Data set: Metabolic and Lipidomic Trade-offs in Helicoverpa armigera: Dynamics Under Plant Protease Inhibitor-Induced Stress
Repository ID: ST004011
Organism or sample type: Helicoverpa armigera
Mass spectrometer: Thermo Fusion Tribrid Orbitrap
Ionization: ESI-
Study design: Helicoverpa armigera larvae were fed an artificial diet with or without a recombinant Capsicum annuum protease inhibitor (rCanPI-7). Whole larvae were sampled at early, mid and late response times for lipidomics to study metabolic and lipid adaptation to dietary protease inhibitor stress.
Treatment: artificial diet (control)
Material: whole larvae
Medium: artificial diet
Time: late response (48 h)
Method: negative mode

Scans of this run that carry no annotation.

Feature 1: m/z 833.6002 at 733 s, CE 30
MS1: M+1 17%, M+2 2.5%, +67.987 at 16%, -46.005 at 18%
MZ	RelativeIntensity
280.2361	1000
279.2328	814
281.2368	474
284.2680	353
282.2538	279
283.2638	192
773.5752	168
285.2711	167
283.2527	72
168.0426	50
286.2728	43
509.3418	43
510.3453	43
102.9565	37

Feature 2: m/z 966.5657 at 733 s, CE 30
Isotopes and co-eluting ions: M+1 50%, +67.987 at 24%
MZ	RelativeIntensity
112.9854	1000
279.2336	26
479.1267	19
745.2645	18
278.2636	18
642.9660	17
169.0068	17
265.9164	17
81.9500	17
313.7650	16
268.8765	16
201.8198	16
339.3810	16
225.8917	16

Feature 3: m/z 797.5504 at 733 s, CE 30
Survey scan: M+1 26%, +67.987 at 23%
MZ	RelativeIntensity
279.2327	1000
280.2361	751
729.5627	152
467.3335	80
466.3311	57
282.2508	38
338.3136	38
449.3231	37
281.2482	34
337.3116	29
407.0984	23
256.2367	21
448.3181	20
462.8138	20

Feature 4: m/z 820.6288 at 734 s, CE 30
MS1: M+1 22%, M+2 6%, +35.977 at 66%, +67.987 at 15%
MZ	RelativeIntensity
760.6050	1000
168.0429	419
279.2327	402
281.2483	157
283.2650	118
277.2169	112
78.9588	92
282.2519	62
759.6017	59
169.0463	47
269.2490	30
770.5689	29
122.9849	23
508.3406	18

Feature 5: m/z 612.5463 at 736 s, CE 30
MZ	RelativeIntensity
566.5487	1000
336.3268	175
534.5237	122
365.3610	61
518.5286	55
366.3643	55
311.2951	45
536.5315	40
364.3591	37
352.3209	36
293.2848	33
211.2061	28
272.2589	22
565.5397	22

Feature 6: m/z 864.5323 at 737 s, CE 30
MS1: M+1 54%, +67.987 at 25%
MZ	RelativeIntensity
279.2328	1000
728.5572	265
280.2362	59
466.3297	54
104.9538	49
255.0522	40
83.0528	38
281.2481	36
518.9454	34
98.8634	34
376.6551	34
204.9642	32
314.3809	31
183.7770	30

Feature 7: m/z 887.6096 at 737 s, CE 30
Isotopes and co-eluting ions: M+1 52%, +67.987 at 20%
MZ	RelativeIntensity
112.9853	1000
759.6006	303
168.0428	79
406.9018	38
165.8853	35
248.0382	34
89.9623	32
248.1247	32

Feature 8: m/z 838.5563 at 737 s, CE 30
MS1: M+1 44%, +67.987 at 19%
MZ	RelativeIntensity
279.2327	1000
311.2948	289
281.2482	246
770.5732	116
309.2802	109
406.9760	52
204.2321	40
439.8260	36
384.2040	36
310.6822	36
333.8060	35

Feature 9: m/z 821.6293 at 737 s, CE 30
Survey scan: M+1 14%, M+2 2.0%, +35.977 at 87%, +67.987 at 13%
MZ	RelativeIntensity
761.6086	1000
168.0429	443
279.2327	375
280.2361	223
281.2480	182
282.2516	129
78.9589	122
277.2168	95
283.2639	93
760.6058	86
169.0461	77
771.5850	68
759.6022	62
278.2199	61

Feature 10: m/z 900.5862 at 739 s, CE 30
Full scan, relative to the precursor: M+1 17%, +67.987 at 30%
MZ	RelativeIntensity
112.9854	1000
113.9887	72
802.6885	53
284.0462	49
635.6937	41
345.7282	41
175.8151	40
209.0666	38
298.2769	36
429.0902	36
88.0487	35
93.9359	34

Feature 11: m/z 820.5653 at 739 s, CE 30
MZ	RelativeIntensity
760.6052	1000
168.0429	372
279.2327	298
281.2483	203
282.2517	89
277.2171	84
283.2661	76
78.9588	72
169.0461	49
759.6030	47
269.2486	36
122.9849	31
270.2516	31
770.5694	22

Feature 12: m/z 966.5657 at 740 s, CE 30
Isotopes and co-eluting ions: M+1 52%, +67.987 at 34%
MZ	RelativeIntensity
112.9853	1000
180.9724	45
279.2329	34
473.7954	20
127.8588	18

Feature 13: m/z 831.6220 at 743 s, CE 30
MZ	RelativeIntensity
279.2328	1000
280.2362	627
281.2484	458
771.6024	426
283.2640	346
282.2518	300
168.0429	271
284.2675	225
509.3434	43
508.3398	31
224.0691	26
78.9588	16
507.3290	13
122.9847	10

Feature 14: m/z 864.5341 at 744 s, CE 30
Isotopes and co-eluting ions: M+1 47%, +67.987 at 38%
MZ	RelativeIntensity
281.2484	1000
728.5598	430
279.2328	387
464.3146	98
446.3025	44
466.3274	38
194.1944	25
80.9503	24
104.9532	23
253.2182	22
280.2357	22
231.9884	20
164.0746	20
530.5418	19

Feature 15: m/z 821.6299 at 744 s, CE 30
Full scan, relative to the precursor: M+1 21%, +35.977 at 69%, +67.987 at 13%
MZ	RelativeIntensity
761.6090	1000
168.0428	429
279.2332	281
280.2359	217
281.2484	177
148.8327	163
771.6012	143
283.2636	106
282.2515	102
78.9586	98
760.6063	78
148.8390	62
148.8266	58
148.8506	51

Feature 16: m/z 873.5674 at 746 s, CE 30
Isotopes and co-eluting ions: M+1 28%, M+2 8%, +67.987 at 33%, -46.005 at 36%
MZ	RelativeIntensity
112.9854	1000
281.2488	120
309.3545	82
503.8338	80
713.7985	75
759.6660	74
213.0942	73
279.0636	73
540.3641	72
545.7792	71
199.0941	70
751.3942	70
582.1846	68
464.0919	66

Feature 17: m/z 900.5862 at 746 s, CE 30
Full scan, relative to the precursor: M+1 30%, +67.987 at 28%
MZ	RelativeIntensity
112.9854	1000
772.6029	67
113.9887	61
89.0729	59
525.8269	55
431.4692	54
607.0269	53
214.1093	49
414.6556	49
172.1107	47
94.1233	45
92.9690	42

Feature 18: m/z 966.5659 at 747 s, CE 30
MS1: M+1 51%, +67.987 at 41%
MZ	RelativeIntensity
112.9854	1000
407.3057	47
257.2682	46
407.1984	40
370.9420	40
917.9725	38
261.0159	35
482.9035	33
76.9517	30
216.0662	29

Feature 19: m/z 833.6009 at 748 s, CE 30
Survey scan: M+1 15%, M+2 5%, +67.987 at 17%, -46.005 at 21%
MZ	RelativeIntensity
773.6091	1000
280.2363	540
279.2328	477
168.0430	400
282.2533	364
281.2386	202
284.2676	184
148.8291	172
148.8366	153
283.2648	140
169.0463	133
281.2510	125
285.2700	116
148.8235	100

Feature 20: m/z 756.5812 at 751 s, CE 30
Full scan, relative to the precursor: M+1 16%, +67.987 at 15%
MZ	RelativeIntensity
280.2362	1000
279.2329	996
281.2387	253
281.2494	161
494.3519	83
493.3493	80
756.5842	62
492.3457	58
475.3388	41
476.3422	39
474.3342	29
140.0113	22
282.2515	19
196.0373	15

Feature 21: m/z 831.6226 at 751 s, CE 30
MZ	RelativeIntensity
279.2329	1000
280.2363	645
281.2485	459
771.6028	415
283.2641	329
282.2519	302
168.0430	252
284.2676	217
509.3445	40
224.0694	30
508.3416	28
78.9588	27
506.3258	16
122.9850	15

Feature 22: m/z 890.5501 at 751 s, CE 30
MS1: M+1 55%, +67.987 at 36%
MZ	RelativeIntensity
279.2328	1000
754.5762	275
492.3463	112
112.9855	74
474.3345	42
762.6195	22
281.2478	14
407.3417	14
277.2177	14
407.2742	12
302.2238	11
274.8669	11
133.8659	11

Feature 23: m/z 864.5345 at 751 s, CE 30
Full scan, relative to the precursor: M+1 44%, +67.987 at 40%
MZ	RelativeIntensity
281.2485	1000
279.2325	356
728.5602	320
464.3142	119
446.3042	60
445.2000	49
253.2187	42
335.0098	39
179.7870	34
613.9335	33
411.0791	31
137.1248	30

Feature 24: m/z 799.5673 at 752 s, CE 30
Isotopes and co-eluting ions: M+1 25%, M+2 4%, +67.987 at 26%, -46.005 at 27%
MZ	RelativeIntensity
281.2485	1000
282.2520	764
731.5797	219
466.3308	90
148.8366	77
148.8293	68
449.3240	62
467.3343	58
253.2174	53
148.8478	48
254.2205	48
148.8238	42
148.8421	37
148.8123	26

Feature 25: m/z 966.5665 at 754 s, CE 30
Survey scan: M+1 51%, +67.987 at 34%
MZ	RelativeIntensity
112.9854	1000
407.8007	65
687.0986	60
704.8997	57
135.0369	57
135.9602	56
407.7697	52
394.4602	51
498.2994	50
227.1217	47
194.2010	46
374.7599	46
150.1862	44
337.8365	41

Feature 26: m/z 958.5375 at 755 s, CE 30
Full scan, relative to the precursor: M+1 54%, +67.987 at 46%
MZ	RelativeIntensity
279.2328	1000
754.5760	313
112.9855	196
492.3470	94
102.9565	67
104.9535	45
725.7675	43
392.0618	42
258.8607	41
268.1789	39
917.2437	39
789.8714	39
279.1007	37
748.0156	37

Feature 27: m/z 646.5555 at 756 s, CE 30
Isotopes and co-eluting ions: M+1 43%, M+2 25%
MZ	RelativeIntensity
610.5776	1000
449.3172	179
262.2593	170
94.0029	167
564.6860	162
635.6148	161
231.0653	161
442.8277	149
116.0235	147
194.8196	134
103.8829	127

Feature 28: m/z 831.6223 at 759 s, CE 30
MZ	RelativeIntensity
279.2329	1000
280.2363	679
281.2485	479
283.2642	345
282.2519	305
771.6001	237
284.2675	230
168.0429	168
509.3437	53
508.3404	42
224.0689	34
78.9588	32
507.3284	18
770.5740	14

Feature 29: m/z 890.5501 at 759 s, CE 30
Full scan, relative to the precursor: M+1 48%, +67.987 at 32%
MZ	RelativeIntensity
279.2329	1000
754.5754	266
102.9566	247
112.9853	125
492.3474	85
474.3358	38
281.2486	35
762.6236	28
237.0156	24
104.9536	24
627.3878	24
419.1735	23
151.0544	23
130.8388	21

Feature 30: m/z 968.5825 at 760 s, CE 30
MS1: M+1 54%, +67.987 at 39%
MZ	RelativeIntensity
112.9855	1000
281.2489	32
180.9725	28
468.2008	22
530.4408	20
866.9752	18
407.3394	17
356.8871	17
934.9989	17
523.5981	16
273.0112	16
622.6656	16
81.1129	15
98.9421	14

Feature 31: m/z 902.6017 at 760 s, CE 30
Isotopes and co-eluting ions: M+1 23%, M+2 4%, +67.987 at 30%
MZ	RelativeIntensity
112.9854	1000
113.9887	66
114.9896	59
407.0022	50
452.4118	50
107.0531	49
774.6169	48
164.9921	47
199.9913	39
320.7264	36
342.7899	35
82.9420	32

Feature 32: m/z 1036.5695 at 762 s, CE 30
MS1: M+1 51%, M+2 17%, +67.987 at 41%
MZ	RelativeIntensity
112.9854	1000
180.9730	90
423.7706	38
343.2698	37
183.9557	36
301.2887	33
124.0931	32
93.1289	32

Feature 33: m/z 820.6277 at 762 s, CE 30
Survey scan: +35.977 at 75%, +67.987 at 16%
MZ	RelativeIntensity
760.6060	1000
279.2327	726
168.0428	596
281.2483	308
78.9587	174
282.2521	160
269.2483	143
277.2170	110
736.2975	109
352.3143	97
157.0968	92
608.7873	90
90.0876	82
128.1182	77

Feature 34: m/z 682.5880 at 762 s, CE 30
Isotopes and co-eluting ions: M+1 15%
MZ	RelativeIntensity
636.5870	1000
606.5737	205
382.3693	203
383.3717	120
265.2172	93
394.3701	85
233.1913	74
89.0240	67
384.3765	57
409.3883	53
239.2197	52
338.3487	48
615.9830	45
531.9313	45

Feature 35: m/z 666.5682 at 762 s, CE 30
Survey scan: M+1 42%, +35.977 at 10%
MZ	RelativeIntensity
620.5627	1000
148.8303	347
590.5526	261
368.3527	203
148.8374	164
148.8486	153
148.8190	151
148.8428	136
148.8245	125
382.3681	113
148.8544	99
148.8131	93
323.3323	85
92.0318	78

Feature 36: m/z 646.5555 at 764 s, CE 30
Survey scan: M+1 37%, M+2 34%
MZ	RelativeIntensity
610.5772	1000
604.0355	567
221.8284	511
98.1200	481
158.9076	436
634.8247	431

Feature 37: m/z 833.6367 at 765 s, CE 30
MZ	RelativeIntensity
281.2487	1000
282.2520	637
283.2641	388
284.2674	251
773.5930	128
168.0430	62
509.3443	43
508.3408	29
224.0692	22

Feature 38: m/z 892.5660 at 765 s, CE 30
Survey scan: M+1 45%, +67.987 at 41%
MZ	RelativeIntensity
279.2328	1000
756.5930	350
104.9537	220
102.9564	89
494.3618	65
701.7611	47
516.7025	45
227.8048	44
540.3362	42
407.7757	42
191.1772	41
316.1319	41
280.3341	39
221.2571	38

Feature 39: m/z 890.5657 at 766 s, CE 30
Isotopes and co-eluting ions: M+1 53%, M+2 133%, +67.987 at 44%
MZ	RelativeIntensity
279.2327	1000
102.9566	888
754.5741	228
112.9853	113
492.3461	108
281.2479	66
597.0991	65
713.5876	62
283.2638	60
226.8970	56
697.8123	55
406.6833	52
230.1902	50
761.5039	49

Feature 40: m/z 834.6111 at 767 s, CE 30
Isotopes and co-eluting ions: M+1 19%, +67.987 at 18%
MZ	RelativeIntensity
282.2520	1000
281.2486	991
284.2675	385
283.2644	263
774.6005	203
283.2540	182
285.2705	131
168.0430	96
509.3437	47
510.3460	39
508.3391	29
224.0692	23
773.5940	17
255.2326	11

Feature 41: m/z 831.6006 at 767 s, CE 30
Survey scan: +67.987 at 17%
MZ	RelativeIntensity
279.2328	1000
280.2363	644
281.2485	449
283.2641	341
282.2520	296
284.2675	238
771.5958	225
168.0431	121
509.3439	38
78.9586	25
508.3405	22
224.0691	20
406.2876	16
164.8052	14

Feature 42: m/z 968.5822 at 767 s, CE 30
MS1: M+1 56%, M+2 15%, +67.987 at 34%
MZ	RelativeIntensity
112.9854	1000
281.2485	41
180.9729	28
407.6513	14
265.7510	13
429.7149	13
352.8054	13
576.3242	12
80.9288	11
154.0858	11

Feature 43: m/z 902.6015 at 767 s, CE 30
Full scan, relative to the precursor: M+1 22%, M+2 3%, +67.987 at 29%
MZ	RelativeIntensity
112.9855	1000
114.9895	60
113.9885	57
875.2327	48
574.0005	39
281.2483	38
406.9858	38
177.8151	37
401.9636	33
327.0073	33
109.1010	31

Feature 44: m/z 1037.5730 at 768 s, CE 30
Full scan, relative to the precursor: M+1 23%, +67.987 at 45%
MZ	RelativeIntensity
112.9854	1000
180.9726	137
652.8761	63
860.9514	62
666.0562	60
853.5165	56
571.6257	56
206.9480	53
77.0424	51
984.4182	51
505.0687	48
404.8250	47
333.7013	45

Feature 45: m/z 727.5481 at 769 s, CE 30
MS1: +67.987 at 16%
MZ	RelativeIntensity
279.2331	1000
280.2362	922
681.6213	376
465.3176	118
494.5609	96
202.1464	95
680.6223	89
511.3593	89
410.0398	88
366.2726	83
143.8558	78
166.9436	77
144.0184	76
91.9301	75

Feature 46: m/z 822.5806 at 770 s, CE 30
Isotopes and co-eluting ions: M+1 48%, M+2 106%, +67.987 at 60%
MZ	RelativeIntensity
281.2486	1000
279.2329	737
283.2641	387
762.6217	232
168.0429	135
772.5821	77
492.3452	67
754.5786	46
508.3416	44
474.3358	35
78.9586	31
416.7011	18
177.8770	16
111.8627	13

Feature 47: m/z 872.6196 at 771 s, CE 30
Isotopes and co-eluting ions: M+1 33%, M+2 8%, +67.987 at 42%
MZ	RelativeIntensity
112.9854	1000
744.6126	186
406.1331	52
113.9888	46
672.0311	44
155.9250	40
424.0309	39
97.0989	39
223.0981	38
405.9640	36
148.1005	36
205.2515	36
254.1769	35
168.8091	35

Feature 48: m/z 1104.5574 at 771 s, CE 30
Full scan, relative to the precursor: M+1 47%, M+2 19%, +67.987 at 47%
MZ	RelativeIntensity
112.9855	1000
248.9606	134
180.9730	107
407.9747	78
509.2350	68
1005.5562	68
408.0066	63
338.0627	57
308.7810	54
198.8213	52
303.9479	48

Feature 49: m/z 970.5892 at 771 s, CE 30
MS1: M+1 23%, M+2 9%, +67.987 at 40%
MZ	RelativeIntensity
112.9854	1000
406.9970	152
113.9885	142
406.9657	138
235.8487	137
454.0375	136
295.8262	133
141.9656	127
406.9210	126
311.0766	114
163.8751	112
686.7665	110
237.0484	110
163.9199	108

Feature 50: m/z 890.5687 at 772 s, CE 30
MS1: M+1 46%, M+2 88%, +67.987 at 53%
MZ	RelativeIntensity
102.9566	1000
279.2329	929
754.5753	180
281.2490	98
112.9851	92
343.0359	80
639.0988	78
291.0330	68

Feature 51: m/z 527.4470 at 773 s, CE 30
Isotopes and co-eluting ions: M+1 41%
MZ	RelativeIntensity
527.4467	1000
148.8342	149
148.8458	66
148.8402	58
148.8272	50
148.8517	46
148.8220	43
148.8161	39
316.1645	32
108.0188	31
292.7986	31
116.0915	30
98.8962	29
187.8665	29

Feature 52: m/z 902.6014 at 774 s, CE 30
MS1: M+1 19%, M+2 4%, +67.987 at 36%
MZ	RelativeIntensity
112.9854	1000
113.9889	98
114.9900	64
407.3950	64
120.9165	56
168.8080	53

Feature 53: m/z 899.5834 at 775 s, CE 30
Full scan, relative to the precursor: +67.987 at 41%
MZ	RelativeIntensity
112.9855	1000
148.8330	630
148.8237	285
148.8424	271
148.8148	244
148.8515	215
358.1757	133
148.8594	126
148.8068	124
555.0897	121
472.7291	116
629.0680	115
406.9107	115
445.1740	114

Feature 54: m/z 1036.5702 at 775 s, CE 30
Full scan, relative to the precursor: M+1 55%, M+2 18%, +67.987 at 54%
MZ	RelativeIntensity
112.9854	1000
180.9730	69
407.4584	38
339.1648	35
692.0639	34
104.9623	33
96.0974	30
229.2214	30
121.0667	29
165.8474	29

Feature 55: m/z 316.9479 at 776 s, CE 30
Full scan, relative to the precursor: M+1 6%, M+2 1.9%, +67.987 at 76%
MZ	RelativeIntensity
112.9854	1000

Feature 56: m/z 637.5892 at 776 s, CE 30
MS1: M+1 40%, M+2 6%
MZ	RelativeIntensity
637.5982	1000
591.5834	922
490.1868	355
425.3854	318
408.4408	317
624.9568	287
114.0297	266
377.2015	256
78.0083	254

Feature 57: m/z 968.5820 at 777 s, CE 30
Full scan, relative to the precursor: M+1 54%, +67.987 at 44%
MZ	RelativeIntensity
112.9854	1000
281.2487	44
180.9730	37
485.5412	25
87.0890	23
283.2646	23
86.9106	22
813.5230	22
320.3032	22
390.3018	22
761.0318	22
343.8169	21

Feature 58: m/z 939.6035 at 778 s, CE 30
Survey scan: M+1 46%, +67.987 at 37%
MZ	RelativeIntensity
112.9854	1000
743.6077	293
769.7273	77
180.9726	76
145.8940	65
406.9693	60
504.1689	60
84.0836	55
396.8864	55
305.2832	53

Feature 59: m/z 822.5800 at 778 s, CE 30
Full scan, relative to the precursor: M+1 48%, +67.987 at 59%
MZ	RelativeIntensity
281.2485	1000
279.2329	939
283.2643	359
762.6230	234
168.0425	100
772.5858	74
492.3471	56
754.5770	46
78.9586	44
237.8723	31
145.0790	31
156.9126	30
650.9788	29
257.7123	28

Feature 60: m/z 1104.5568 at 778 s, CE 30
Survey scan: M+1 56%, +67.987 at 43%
MZ	RelativeIntensity
112.9854	1000
248.9610	188
180.9733	157
339.2819	77
406.9004	76
384.3369	72
166.9585	70
406.8661	70
496.1092	69
264.0225	67
99.9948	65
88.0167	59

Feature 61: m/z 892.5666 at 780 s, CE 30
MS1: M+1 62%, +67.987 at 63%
MZ	RelativeIntensity
281.2488	1000
279.2332	772
756.5902	492
148.8337	466
148.8270	208
148.8511	200
104.9538	165
148.8397	163
148.8214	154
148.8453	152
102.9565	137
148.8157	122
136.0144	109
349.0435	104

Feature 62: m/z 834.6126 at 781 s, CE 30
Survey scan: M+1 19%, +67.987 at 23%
MZ	RelativeIntensity
281.2485	1000
282.2519	963
284.2677	344
283.2643	272
774.5974	168
283.2538	156
285.2708	139
168.0427	104
509.3443	77
510.3477	34
169.0461	25
754.1823	20
559.3799	19
538.7480	18

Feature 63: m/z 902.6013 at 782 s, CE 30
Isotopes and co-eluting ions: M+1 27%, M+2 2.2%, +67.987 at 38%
MZ	RelativeIntensity
112.9856	1000
340.1744	144
542.1901	137
234.7528	132
470.7647	130
159.1211	130
407.1982	129
320.3374	128
148.0652	126
320.3589	122
900.8528	121
100.1089	114
84.0502	113

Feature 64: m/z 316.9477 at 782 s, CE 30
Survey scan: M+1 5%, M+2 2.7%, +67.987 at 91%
MZ	RelativeIntensity
112.9854	1000

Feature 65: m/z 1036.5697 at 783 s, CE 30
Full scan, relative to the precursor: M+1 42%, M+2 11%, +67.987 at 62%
MZ	RelativeIntensity
112.9854	1000
180.9726	138
361.6898	59
933.1282	55
442.8572	55
346.7905	55
768.0198	54
141.0024	52
651.1191	52
448.0667	51
405.7458	51
219.9833	46
164.7978	45
251.0884	44

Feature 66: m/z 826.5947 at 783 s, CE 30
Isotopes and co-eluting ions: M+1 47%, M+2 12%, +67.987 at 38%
MZ	RelativeIntensity
281.2486	1000
279.2326	234
758.6049	114
494.3615	99
282.2520	41
476.3509	33
407.1207	24
583.9316	21
126.1485	17

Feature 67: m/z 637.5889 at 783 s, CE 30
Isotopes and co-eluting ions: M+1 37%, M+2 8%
MZ	RelativeIntensity
637.5950	1000
339.3482	652
203.1663	602
153.1550	578
240.9678	567
96.8937	561
109.0075	551
279.2340	543
302.0193	520

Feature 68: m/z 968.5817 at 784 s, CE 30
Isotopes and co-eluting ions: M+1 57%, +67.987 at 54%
MZ	RelativeIntensity
112.9854	1000
281.2481	67
486.2652	37
554.9171	35
406.0698	33
327.2227	30
185.9751	30
783.7531	30
338.8853	29
217.7571	27

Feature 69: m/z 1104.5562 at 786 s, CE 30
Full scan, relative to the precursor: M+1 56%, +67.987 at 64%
MZ	RelativeIntensity
112.9855	1000
148.8347	530
148.8258	301
148.8429	264
148.8512	246
248.9605	186
180.9731	171
148.8188	165
148.8588	149
1029.3135	120
865.2284	114
398.8314	113
215.7483	109
305.0954	108

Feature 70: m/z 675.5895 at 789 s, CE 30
MZ	RelativeIntensity
639.6132	1000
215.8247	407
367.3709	392
98.9576	356
193.2260	353
216.0183	340

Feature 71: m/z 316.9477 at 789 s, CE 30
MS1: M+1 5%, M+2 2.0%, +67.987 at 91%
MZ	RelativeIntensity
112.9853	1000
173.4900	39

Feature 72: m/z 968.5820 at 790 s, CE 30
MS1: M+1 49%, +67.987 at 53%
MZ	RelativeIntensity
112.9855	1000
147.0789	41
603.5583	37
305.2208	37
112.9299	36
281.2479	35
76.0079	32

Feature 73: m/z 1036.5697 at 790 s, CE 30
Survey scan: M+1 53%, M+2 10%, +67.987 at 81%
MZ	RelativeIntensity
112.9854	1000
180.9731	89
408.7144	72
290.0785	66
448.4954	55
627.9955	55
156.8272	48

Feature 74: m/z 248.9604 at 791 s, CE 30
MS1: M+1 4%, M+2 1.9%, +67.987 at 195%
MZ	RelativeIntensity
112.9854	1000
205.1605	16
125.8335	13

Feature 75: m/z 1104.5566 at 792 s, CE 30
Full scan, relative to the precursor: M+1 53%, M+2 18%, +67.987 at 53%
MZ	RelativeIntensity
112.9855	1000
180.9725	219
861.1864	121
406.9238	118
248.9603	108
374.8245	106
404.8928	105
185.9285	99
88.1184	97
134.0178	93
161.9266	86
81.0746	84
94.9503	79

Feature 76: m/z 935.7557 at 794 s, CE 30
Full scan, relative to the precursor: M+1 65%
MZ	RelativeIntensity
282.2514	1000
896.1122	603
322.7430	562
645.8965	561
143.9106	530
185.0312	530
87.0280	516
101.0674	464

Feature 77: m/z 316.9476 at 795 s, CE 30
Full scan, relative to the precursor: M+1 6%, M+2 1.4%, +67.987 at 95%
MZ	RelativeIntensity
112.9854	1000
173.4871	18

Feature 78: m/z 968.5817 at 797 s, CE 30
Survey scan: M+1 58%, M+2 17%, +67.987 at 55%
MZ	RelativeIntensity
112.9855	1000
77.9577	57
441.2278	51
491.9962	50
83.0438	48
551.8788	47

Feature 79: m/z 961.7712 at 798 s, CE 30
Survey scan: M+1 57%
MZ	RelativeIntensity
281.2487	1000
406.8163	664
395.9922	572
111.9708	544
570.9622	518
499.4178	516
492.2441	514
203.8273	471

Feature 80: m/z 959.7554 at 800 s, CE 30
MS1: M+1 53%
MZ	RelativeIntensity
281.2482	1000
293.2124	202
311.2227	181
102.9565	172
279.2320	89
781.8507	83
406.7236	83
333.9658	74
563.0037	73
134.1139	68

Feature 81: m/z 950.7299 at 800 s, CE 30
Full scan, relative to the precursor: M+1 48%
MZ	RelativeIntensity
407.4537	1000
264.2363	997
424.0750	970
191.2052	965
407.3903	941
930.0760	937
368.1043	937
554.1879	937
751.7720	935
627.0171	914
157.0942	889
415.0499	869
790.2222	860
550.8723	844

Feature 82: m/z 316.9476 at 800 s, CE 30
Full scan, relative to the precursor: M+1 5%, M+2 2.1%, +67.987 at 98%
MZ	RelativeIntensity
112.9854	1000
173.4864	17

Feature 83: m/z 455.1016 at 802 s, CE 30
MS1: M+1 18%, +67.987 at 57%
MZ	RelativeIntensity
112.9854	1000
114.9896	129
190.0707	86
341.1103	82
101.9765	79
273.0125	78
200.0581	76
186.8367	70

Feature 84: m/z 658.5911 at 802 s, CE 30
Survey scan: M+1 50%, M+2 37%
MZ	RelativeIntensity
643.3528	1000
653.6849	978
656.6570	957
362.7331	877
202.1922	870
188.1062	781

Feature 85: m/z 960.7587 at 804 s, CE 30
MZ	RelativeIntensity
281.2482	1000
104.9535	364
625.7421	306
632.0863	306
927.0757	299
293.2129	292
88.1193	284
467.1517	279
368.2684	274
631.6541	268
410.1465	266
224.1455	259
926.9479	249
282.2515	248

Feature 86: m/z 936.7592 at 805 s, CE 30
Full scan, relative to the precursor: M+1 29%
MZ	RelativeIntensity
406.2183	1000
294.9905	966
406.1781	958
406.2499	948
620.2535	926
860.6216	916
139.1341	852
118.0523	839
888.3989	836
356.1851	823
211.9445	820
406.0920	793
156.0804	762

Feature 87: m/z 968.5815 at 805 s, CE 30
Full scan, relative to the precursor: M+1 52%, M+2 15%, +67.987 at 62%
MZ	RelativeIntensity
112.9854	1000
697.4514	92
765.6404	82
721.5776	81
131.1357	79
436.9943	79
546.5107	76
212.1066	72
284.6998	71
272.3017	70
375.8250	65

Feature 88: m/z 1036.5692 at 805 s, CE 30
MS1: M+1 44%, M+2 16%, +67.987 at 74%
MZ	RelativeIntensity
112.9855	1000
967.9633	142
370.8888	140
409.3736	132
94.9526	131
115.9605	129
132.9577	127
188.8194	120
239.1707	115
219.0946	114
79.8717	108

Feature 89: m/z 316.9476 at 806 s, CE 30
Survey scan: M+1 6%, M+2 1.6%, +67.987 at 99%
MZ	RelativeIntensity
112.9854	1000
173.4845	28
173.4941	11

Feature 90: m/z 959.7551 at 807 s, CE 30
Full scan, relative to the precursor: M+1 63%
MZ	RelativeIntensity
281.2485	1000
293.2116	460
381.4096	395
864.1674	360
195.0901	340
90.9390	329

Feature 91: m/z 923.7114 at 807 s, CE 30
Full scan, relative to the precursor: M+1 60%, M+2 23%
MZ	RelativeIntensity
438.0060	1000
794.8711	907
554.4059	884
406.2230	882
671.2772	846
510.0325	836
263.9955	831
415.0679	809
422.4777	777
225.1541	775
146.0889	771
